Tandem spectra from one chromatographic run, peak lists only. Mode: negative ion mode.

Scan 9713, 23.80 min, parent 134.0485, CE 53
strong (>30%): 107.0377 134.0489
medium (5-30%): 62.7273 73.3639 75.3210 87.2506

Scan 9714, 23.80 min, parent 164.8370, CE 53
strong (>30%): 78.9596 79.9104 107.3357 140.5107

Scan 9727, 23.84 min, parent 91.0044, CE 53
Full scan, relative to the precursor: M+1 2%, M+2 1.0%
strong (>30%): 52.5453 68.1728 68.3481 74.9178 78.6926 85.3281

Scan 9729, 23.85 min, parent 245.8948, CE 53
strong (>30%): 61.9883

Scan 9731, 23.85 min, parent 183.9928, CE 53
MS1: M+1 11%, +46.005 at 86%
strong (>30%): 68.9958 69.9992
medium (5-30%): 65.0139 82.9119 91.9901 113.9904 134.0260

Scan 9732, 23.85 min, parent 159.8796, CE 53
strong (>30%): 61.9884 141.8697
medium (5-30%): 73.0998 79.0680 91.9916 159.8801

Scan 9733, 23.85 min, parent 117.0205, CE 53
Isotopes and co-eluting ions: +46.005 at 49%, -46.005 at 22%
strong (>30%): 50.0547 63.9272 73.0297 91.9924
medium (5-30%): 55.9304

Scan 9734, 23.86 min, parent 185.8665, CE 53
strong (>30%): 61.9884 139.8743
medium (5-30%): 165.0764 181.7534

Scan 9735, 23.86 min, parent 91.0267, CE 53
strong (>30%): 50.4820 54.8788 64.5666 76.9373 79.6090

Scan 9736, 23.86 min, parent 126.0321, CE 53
strong (>30%): 53.8750 58.2175 59.9054 64.2570 101.3325

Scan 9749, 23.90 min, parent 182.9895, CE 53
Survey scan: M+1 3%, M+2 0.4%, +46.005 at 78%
strong (>30%): 68.9958
medium (5-30%): 112.9871

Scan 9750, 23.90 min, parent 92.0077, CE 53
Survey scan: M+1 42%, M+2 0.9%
strong (>30%): 52.5081 53.2765 65.1330 67.8255 74.2555

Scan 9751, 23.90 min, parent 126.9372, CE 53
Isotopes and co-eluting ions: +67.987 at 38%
strong (>30%): 82.9466
medium (5-30%): 56.6957 58.4584 62.7518 70.4531 89.6017 91.9908 92.4399 100.8316

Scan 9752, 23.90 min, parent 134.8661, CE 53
strong (>30%): 92.0261 134.8669
medium (5-30%): 65.0148 66.0101 67.9567 89.0255 105.8848 126.9159 133.1428

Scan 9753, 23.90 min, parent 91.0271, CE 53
strong (>30%): 50.9876 65.9489 78.9912 89.0696

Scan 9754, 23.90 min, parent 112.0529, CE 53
strong (>30%): 112.0531
medium (5-30%): 68.9959 91.9920 101.8925

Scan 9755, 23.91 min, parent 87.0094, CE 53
strong (>30%): 53.7338 61.8330 81.0080 87.0096

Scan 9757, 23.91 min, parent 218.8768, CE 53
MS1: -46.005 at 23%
strong (>30%): 61.9884
medium (5-30%): 62.9663 126.8922 154.9489 172.8851

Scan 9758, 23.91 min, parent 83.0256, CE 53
strong (>30%): 83.0255
medium (5-30%): 59.2988 59.4842

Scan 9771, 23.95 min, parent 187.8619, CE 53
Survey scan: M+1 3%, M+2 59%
strong (>30%): 61.9883 141.8694 159.8801
medium (5-30%): 187.8620
weak (<5%): 91.9898

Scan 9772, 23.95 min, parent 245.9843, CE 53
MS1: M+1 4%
strong (>30%): 61.9883

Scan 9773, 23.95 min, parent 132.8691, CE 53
strong (>30%): 68.9957 132.8691
medium (5-30%): 53.0270 75.0415 91.9920

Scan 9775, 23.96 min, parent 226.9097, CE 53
strong (>30%): 61.9883 89.9266 90.9345
medium (5-30%): 91.9912 135.9201 159.8691

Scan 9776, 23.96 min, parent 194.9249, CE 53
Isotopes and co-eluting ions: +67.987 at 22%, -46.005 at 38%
strong (>30%): 67.7795 82.2671 89.0250 91.9221 92.9299 122.5350 127.3809 128.2678 129.3588 179.4396

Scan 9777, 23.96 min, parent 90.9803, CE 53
strong (>30%): 62.3412 63.0150 68.1491 82.1651 86.2450

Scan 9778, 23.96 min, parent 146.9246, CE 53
strong (>30%): 61.9884

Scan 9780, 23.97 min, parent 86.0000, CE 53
strong (>30%): 86.0003
medium (5-30%): 50.7771 51.9020 62.1103 63.0524 70.6308

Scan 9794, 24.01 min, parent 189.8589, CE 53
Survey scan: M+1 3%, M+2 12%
strong (>30%): 61.9883 143.8665 161.8769
weak (<5%): 91.9917 110.9421 127.9586 177.2176 189.8598

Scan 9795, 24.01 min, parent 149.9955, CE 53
strong (>30%): 59.0293 70.9148 85.9032 91.9921 149.9955

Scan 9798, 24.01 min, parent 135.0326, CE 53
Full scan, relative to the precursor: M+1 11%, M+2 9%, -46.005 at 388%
strong (>30%): 65.0145 92.0262 135.0323
medium (5-30%): 66.0097 68.0019 89.0253

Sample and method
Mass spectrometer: Thermo Q Exactive Orbitrap
Study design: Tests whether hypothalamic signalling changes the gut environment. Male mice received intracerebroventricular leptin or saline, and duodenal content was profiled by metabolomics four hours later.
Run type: pooled QC
This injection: material: Duodenum; chromatography: HILIC; Merck SeQuant ZIC-HILIC (150 x 2.1 mm, 5 µm)
Study: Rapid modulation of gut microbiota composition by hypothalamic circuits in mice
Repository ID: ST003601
